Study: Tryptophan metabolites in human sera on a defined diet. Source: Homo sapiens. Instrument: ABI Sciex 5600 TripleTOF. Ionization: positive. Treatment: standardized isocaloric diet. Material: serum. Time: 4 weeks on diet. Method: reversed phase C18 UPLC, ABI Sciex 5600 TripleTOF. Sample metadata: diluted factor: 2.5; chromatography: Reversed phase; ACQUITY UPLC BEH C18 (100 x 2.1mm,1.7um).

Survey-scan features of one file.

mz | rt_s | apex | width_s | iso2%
315.211 | 1129 | 7.9e1 | 21 | -
351.283 | 1129 | 7.8e1 | 11 | -
313.311 | 1129 | 7.1e1 | 14 | -
309.238 | 1129 | 5.7e1 | 34 | -
245.253 | 1129 | 5.5e1 | 18 | -
167.051 | 1129 | 4.8e1 | 23 | -
475.434 | 1132 | 1.7e2 | 18 | -
300.179 | 1132 | 8.1e1 | 34 | -
171.115 | 1132 | 7.2e1 | 32 | -
270.308 | 1132 | 6.8e1 | 18 | -
257.199 | 1132 | 6.2e1 | 14 | -
92.044 | 1132 | 5.8e1 | 69 | -
280.190 | 1132 | 5.4e1 | 41 | -
251.228 | 1134 | 1.6e2 | 23 | -
367.375 | 1134 | 1.6e2 | 21 | -
199.116 | 1134 | 1.4e2 | 11 | -
283.293 | 1134 | 1.3e2 | 39 | -
350.839 | 1134 | 8.9e1 | 14 | -
161.149 | 1134 | 5.2e1 | 34 | -
285.312 | 1134 | 5.2e1 | 18 | -
338.211 | 1134 | 5.0e1 | 25 | -
400.317 | 1136 | 4.9e2 | 25 | -
398.302 | 1136 | 9.7e1 | 37 | -
419.396 | 1136 | 7.1e1 | 16 | -
253.206 | 1136 | 6.9e1 | 21 | -
311.184 | 1136 | 5.6e1 | 14 | -
121.110 | 1136 | 5.3e1 | 30 | -
109.073 | 1136 | 3.5e1 | 32 | -
489.414 | 1139 | 1.5e2 | 14 | -
421.812 | 1139 | 8.9e1 | 34 | -
355.324 | 1139 | 7.1e1 | 16 | -
413.830 | 1141 | 2.6e2 | 28 | -
299.328 | 1141 | 1.1e2 | 34 | -
437.404 | 1141 | 1.1e2 | 11 | -
297.311 | 1141 | 7.2e1 | 41 | -
436.828 | 1141 | 7.1e1 | 23 | -
153.105 | 1141 | 5.6e1 | 44 | -
91.020 | 1141 | 5.3e1 | 32 | -
145.967 | 1141 | 4.9e1 | 32 | -
107.094 | 1141 | 4.1e1 | 23 | -
129.064 | 1141 | 3.2e1 | 23 | -
431.436 | 1143 | 5.5e2 | 34 | -
250.203 | 1143 | 5.4e2 | 16 | -
424.827 | 1143 | 3.4e2 | 23 | -
423.314 | 1143 | 2.5e2 | 11 | -
404.835 | 1143 | 2.4e2 | 14 | -
425.835 | 1143 | 2.2e2 | 25 | -
426.336 | 1143 | 2.2e2 | 23 | -
419.364 | 1143 | 2.0e2 | 41 | -
385.325 | 1143 | 1.6e2 | 28 | -
313.180 | 1143 | 1.6e2 | 41 | -
386.806 | 1143 | 1.4e2 | 23 | -
473.407 | 1143 | 9.2e1 | 32 | -
227.186 | 1143 | 9.1e1 | 16 | -
312.183 | 1143 | 8.6e1 | 16 | -
341.217 | 1143 | 6.7e1 | 32 | -
97.110 | 1143 | 5.0e1 | 14 | -
208.191 | 1145 | 5.4e2 | 14 | -
244.216 | 1145 | 5.2e2 | 14 | -
221.197 | 1145 | 5.1e2 | 11 | -
211.191 | 1145 | 5.1e2 | 14 | -
191.162 | 1145 | 4.1e2 | 14 | -
198.204 | 1145 | 3.3e2 | 16 | -
266.200 | 1145 | 3.3e2 | 14 | -
362.342 | 1145 | 2.6e2 | 14 | -
371.399 | 1145 | 2.5e2 | 34 | -
424.326 | 1145 | 2.5e2 | 11 | -
305.191 | 1145 | 2.1e2 | 74 | -
397.800 | 1145 | 2.1e2 | 30 | -
403.821 | 1145 | 1.7e2 | 28 | -
222.205 | 1145 | 1.5e2 | 9 | -
409.803 | 1145 | 1.5e2 | 28 | -
350.334 | 1145 | 1.5e2 | 21 | -
163.163 | 1145 | 1.4e2 | 16 | -
144.010 | 1145 | 9.6e1 | 28 | -
220.203 | 1145 | 7.8e1 | 97 | -
149.146 | 1145 | 7.8e1 | 16 | -
397.882 | 1145 | 7.4e1 | 44 | -
81.075 | 1145 | 6.7e1 | 37 | -
167.123 | 1145 | 5.6e1 | 16 | -
213.166 | 1145 | 5.0e1 | 39 | -
111.090 | 1145 | 4.9e1 | 28 | -
131.096 | 1145 | 3.8e1 | 11 | -
411.817 | 1148 | 6.2e2 | 23 | -
410.809 | 1148 | 5.7e2 | 14 | -
186.077 | 1148 | 5.2e2 | 23 | -
399.310 | 1148 | 5.1e2 | 34 | -
173.149 | 1148 | 4.7e2 | 11 | -
193.177 | 1148 | 4.4e2 | 14 | -
390.814 | 1148 | 3.8e2 | 16 | -
349.221 | 1148 | 3.6e2 | 9 | -
372.790 | 1148 | 3.4e2 | 18 | -
110.019 | 1148 | 3.1e2 | 11 | -
175.165 | 1148 | 3.0e2 | 11 | -
205.107 | 1148 | 2.9e2 | 11 | -
422.812 | 1148 | 2.1e2 | 28 | -
173.095 | 1148 | 1.7e2 | 64 | -
378.873 | 1148 | 1.5e2 | 14 | -
192.167 | 1148 | 1.4e2 | 9 | -
185.134 | 1148 | 1.4e2 | 14 | -
